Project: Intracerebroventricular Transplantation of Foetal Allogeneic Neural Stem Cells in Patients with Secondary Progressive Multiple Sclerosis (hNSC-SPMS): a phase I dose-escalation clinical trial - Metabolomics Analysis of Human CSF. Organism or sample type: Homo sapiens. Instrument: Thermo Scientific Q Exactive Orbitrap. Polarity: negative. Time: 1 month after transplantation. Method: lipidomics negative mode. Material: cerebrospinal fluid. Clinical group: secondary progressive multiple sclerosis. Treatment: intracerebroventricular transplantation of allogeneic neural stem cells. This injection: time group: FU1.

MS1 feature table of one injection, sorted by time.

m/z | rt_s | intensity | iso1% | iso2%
175.0505 | 3 | 7.4e3 | - | -
179.0706 | 4 | 6.9e3 | - | -
288.1821 | 4 | 6.3e3 | - | -
164.0457 | 5 | 1.0e4 | - | -
150.0119 | 5 | 7.7e3 | - | -
281.1874 | 5 | 8.6e3 | - | -
152.0456 | 5 | 6.5e3 | - | -
271.1202 | 6 | 9.2e3 | - | -
189.0663 | 6 | 8.6e3 | - | -
232.1554 | 6 | 7.6e3 | - | -
240.1242 | 6 | 7.1e3 | - | -
221.1406 | 6 | 6.5e3 | - | -
144.1020 | 6 | 9.9e3 | - | -
189.0068 | 6 | 8.1e3 | - | -
173.0461 | 6 | 7.1e3 | - | -
218.9989 | 7 | 8.2e3 | - | -
324.1932 | 7 | 9.5e3 | - | -
189.1239 | 7 | 8.4e3 | - | -
172.0618 | 7 | 7.8e3 | - | -
344.9995 | 7 | 7.6e3 | - | -
172.0872 | 7 | 7.1e3 | - | -
197.1542 | 7 | 7.0e3 | - | -
298.1775 | 8 | 9.5e3 | - | -
255.1252 | 8 | 8.9e3 | - | -
163.0504 | 8 | 8.3e3 | - | -
524.1355 | 8 | 8.1e3 | - | -
197.1178 | 8 | 6.8e3 | - | -
285.1465 | 8 | 6.8e3 | - | -
148.0870 | 8 | 8.0e3 | - | -
290.1625 | 8 | 7.7e3 | - | -
240.0640 | 9 | 1.9e4 | - | -
195.0505 | 12 | 1.1e5 | - | -
573.1094 | 12 | 1.1e5 | - | -
840.5154 | 13 | 1.1e5 | - | -
572.1129 | 13 | 7.7e4 | - | -
540.6288 | 14 | 1.2e5 | - | -
398.9900 | 14 | 1.0e5 | - | -
610.5948 | 14 | 1.0e5 | - | -
450.7529 | 14 | 9.1e4 | - | -
580.6416 | 15 | 1.2e5 | - | -
594.7342 | 15 | 1.2e5 | - | -
370.9450 | 15 | 1.1e5 | - | -
286.7723 | 15 | 1.1e5 | - | -
482.6700 | 15 | 1.1e5 | - | -
474.9962 | 15 | 1.1e5 | - | -
746.6453 | 15 | 1.1e5 | - | -
436.8016 | 15 | 1.0e5 | - | -
630.6453 | 15 | 1.0e5 | - | -
640.5973 | 15 | 1.0e5 | - | -
470.8022 | 15 | 1.0e5 | - | -
570.6896 | 15 | 9.9e4 | - | -
412.7575 | 15 | 9.8e4 | - | -
426.7084 | 15 | 9.4e4 | - | -
864.5612 | 15 | 9.2e4 | - | -
329.9407 | 15 | 8.9e4 | - | -
308.8197 | 15 | 8.3e4 | - | -
530.7847 | 15 | 7.1e4 | - | -
770.6899 | 17 | 1.2e5 | - | -
636.7205 | 17 | 1.1e5 | - | -
554.8281 | 17 | 1.1e5 | - | -
506.7147 | 17 | 1.1e5 | - | -
474.7970 | 17 | 1.1e5 | - | -
740.7728 | 17 | 1.0e5 | - | -
316.9870 | 17 | 1.0e5 | - | -
324.9222 | 17 | 9.8e4 | - | -
554.7175 | 17 | 9.1e4 | - | -
714.6467 | 17 | 9.0e4 | - | -
460.8477 | 17 | 8.9e4 | - | -
516.7247 | 17 | 8.8e4 | - | -
378.8428 | 17 | 8.7e4 | - | -
390.7970 | 17 | 8.5e4 | - | -
275.0543 | 17 | 8.3e4 | - | -
428.9038 | 17 | 8.2e4 | - | -
424.9860 | 17 | 7.9e4 | - | -
554.8037 | 18 | 1.2e5 | - | -
219.0452 | 18 | 1.2e5 | - | -
704.7764 | 18 | 1.2e5 | - | -
518.9173 | 18 | 1.1e5 | - | -
564.8139 | 18 | 1.1e5 | - | -
143.0339 | 18 | 1.1e5 | - | -
412.8441 | 18 | 1.1e5 | - | -
782.7863 | 18 | 1.0e5 | - | -
536.7753 | 18 | 1.0e5 | - | -
866.8687 | 18 | 1.0e5 | - | -
316.8070 | 18 | 1.0e5 | - | -
842.7412 | 18 | 1.0e5 | - | -
818.6967 | 18 | 9.6e4 | - | -
498.8420 | 18 | 9.5e4 | - | -
354.9115 | 18 | 7.2e4 | - | -
256.8511 | 19 | 1.1e5 | - | -
258.8481 | 19 | 1.1e5 | - | -
588.8580 | 19 | 1.0e5 | - | -
436.9142 | 19 | 9.8e4 | - | -
706.8586 | 19 | 8.5e4 | - | -
578.8736 | 19 | 8.1e4 | - | -
240.9651 | 19 | 8.1e4 | - | -
266.9633 | 19 | 7.2e4 | - | -
650.8981 | 20 | 1.2e5 | - | -
568.8948 | 20 | 1.2e5 | - | -
600.9212 | 20 | 1.1e5 | - | -
348.9665 | 20 | 1.0e5 | - | -
163.0603 | 20 | 1.0e5 | - | -
568.9778 | 20 | 9.8e4 | - | -
544.8502 | 20 | 9.5e4 | - | -
888.9150 | 20 | 9.3e4 | - | -
430.9693 | 20 | 8.3e4 | - | -
500.9521 | 20 | 8.2e4 | - | -
413.0532 | 20 | 7.9e4 | - | -
127.0001 | 22 | 1.2e5 | - | -
320.9973 | 22 | 1.1e5 | - | -
902.9259 | 22 | 1.0e5 | - | -
282.8925 | 22 | 1.0e5 | - | -
524.9958 | 22 | 9.6e4 | - | -
985.0091 | 22 | 9.3e4 | - | -
820.9219 | 22 | 9.2e4 | - | -
592.9395 | 22 | 9.0e4 | - | -
225.1105 | 22 | 8.8e4 | - | -
731.0123 | 22 | 7.9e4 | - | -
209.0040 | 22 | 7.7e4 | - | -
860.9968 | 22 | 7.6e4 | - | -
198.8918 | 22 | 7.4e4 | - | -
674.9427 | 22 | 6.9e4 | - | -
542.8778 | 22 | 6.5e4 | - | -
730.9303 | 23 | 1.1e5 | - | -
680.9589 | 23 | 9.4e4 | - | -
442.9929 | 23 | 8.1e4 | - | -
762.9621 | 23 | 7.9e4 | - | -
484.9202 | 23 | 7.0e4 | - | -
844.9656 | 23 | 6.9e4 | - | -
360.9901 | 23 | 6.1e4 | - | -
712.9640 | 23 | 5.1e4 | - | -
208.1087 | 23 | 5.1e4 | - | -
598.9553 | 24 | 7.5e4 | - | -
560.9780 | 24 | 6.4e4 | - | -
204.9701 | 24 | 6.1e4 | - | -
331.0002 | 24 | 5.8e4 | - | -
224.9336 | 24 | 5.5e4 | - | -
434.9484 | 24 | 4.8e4 | - | -
413.0037 | 24 | 4.6e4 | - | -
246.9505 | 25 | 1.1e5 | - | -
227.0410 | 25 | 1.1e5 | - | -
224.0316 | 25 | 8.5e4 | - | -
396.9716 | 25 | 6.9e4 | - | -
255.1075 | 25 | 5.5e4 | - | -
145.0972 | 25 | 4.8e4 | - | -
552.9995 | 25 | 4.7e4 | - | -
205.1089 | 25 | 4.4e4 | - | -
257.0968 | 25 | 4.1e4 | - | -
156.9899 | 25 | 3.3e4 | - | -
545.0151 | 25 | 3.1e4 | - | -
340.9873 | 25 | 2.8e4 | - | -
529.0378 | 26 | 6.0e4 | - | -
381.0095 | 26 | 5.8e4 | - | -
227.1010 | 26 | 5.8e4 | - | -
470.9972 | 26 | 3.5e4 | - | -
611.0410 | 26 | 2.9e4 | - | -
321.1198 | 26 | 2.8e4 | - | -
399.9798 | 26 | 2.6e4 | - | -
173.1036 | 26 | 5.5e4 | - | -
174.0665 | 26 | 3.4e4 | - | -
481.9829 | 26 | 2.2e4 | - | -
299.0065 | 26 | 8.4e4 | - | -
463.0123 | 26 | 5.7e4 | - | -
146.0713 | 26 | 2.9e4 | - | -
258.9842 | 26 | 2.5e4 | - | -
134.0348 | 26 | 1.9e4 | - | -
480.9851 | 26 | 1.9e4 | - | -
234.1247 | 27 | 5.1e4 | - | -
229.1093 | 27 | 3.8e4 | - | -
255.0809 | 27 | 2.0e4 | - | -
178.9775 | 27 | 1.8e4 | - | -
144.0655 | 27 | 1.8e4 | - | -
259.1204 | 27 | 1.8e4 | - | -
168.0769 | 27 | 1.8e4 | - | -
207.1246 | 27 | 1.7e4 | - | -
251.1514 | 27 | 1.6e4 | - | -
192.1137 | 27 | 5.0e4 | - | -
132.0556 | 27 | 3.3e4 | - | -
135.0553 | 27 | 3.0e4 | - | -
263.1516 | 27 | 2.8e4 | - | -
317.9767 | 27 | 2.4e4 | - | -
316.9789 | 27 | 1.9e4 | - | -
260.9815 | 27 | 1.2e4 | - | -
193.0977 | 28 | 5.0e4 | - | -
179.0818 | 28 | 4.8e4 | - | -
202.0289 | 28 | 3.1e4 | - | -
192.0772 | 28 | 2.7e4 | - | -
194.0929 | 28 | 4.2e4 | - | -
177.1025 | 28 | 3.6e4 | - | -
261.1358 | 28 | 3.2e4 | - | -
171.0668 | 28 | 2.7e4 | - | -
249.1356 | 28 | 2.5e4 | - | -
424.9876 | 28 | 1.5e4 | - | -
258.1359 | 28 | 1.4e4 | - | -
176.0822 | 29 | 7.4e4 | - | -
191.0820 | 29 | 4.1e4 | - | -
285.0263 | 29 | 3.6e4 | - | -
189.0775 | 29 | 2.8e4 | - | -
216.1138 | 29 | 2.3e4 | - | -
160.0507 | 29 | 1.7e4 | - | -
